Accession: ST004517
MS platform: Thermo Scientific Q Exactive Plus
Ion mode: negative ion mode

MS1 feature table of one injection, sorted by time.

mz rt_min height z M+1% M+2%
161.0820 2.30 1.1e5 1 8 -
88.9881 2.31 6.2e5 - - -
215.1402 2.31 2.0e5 1 10 -
245.1144 2.36 1.3e5 1 10 -
213.1246 2.37 2.0e5 - - -
165.0418 2.42 1.2e5 - - -
88.9881 2.46 7.0e5 - - -
270.0478 2.46 7.9e4 - - -
208.0616 2.47 7.2e5 1 11 -
277.0866 2.49 1.4e5 1 12 -
245.0932 2.50 1.1e5 - - -
117.0557 2.54 3.5e5 1 5 -
96.9696 2.55 1.8e5 - - -
215.0563 2.56 8.1e4 1 12 -
165.0306 2.60 3.5e5 1 9 -
122.0247 2.61 1.5e5 1 7 -
116.9286 2.62 3.2e5 - - -
274.0934 2.62 1.0e5 1 12 -
406.1619 2.63 2.1e5 1 19 -
173.0820 2.63 2.1e5 1 8 -
277.0598 2.63 1.8e5 1 10 32
303.0987 2.63 1.1e5 1 20 -
355.0759 2.63 7.7e4 1 15 -
164.0642 2.63 7.4e4 - - -
88.9881 2.64 8.1e5 - - -
88.0040 2.64 1.3e5 - - -
310.0022 2.66 3.4e5 - - -
101.0244 2.68 2.1e5 - - -
474.0731 2.68 1.1e5 - - -
437.0832 2.68 9.4e4 1 29 -
283.0684 2.68 7.5e4 - - -
89.0244 2.69 7.6e5 - - -
429.0753 2.69 2.7e5 1 22 17
112.9856 2.70 5.4e5 - - -
232.0592 2.70 3.2e5 1 11 -
147.0452 2.70 2.9e5 - - -
318.0099 2.70 1.8e5 1 14 -
308.9943 2.70 1.4e5 - - -
540.1684 2.71 1.0e5 1 20 -
246.0984 2.73 1.4e5 1 12 -
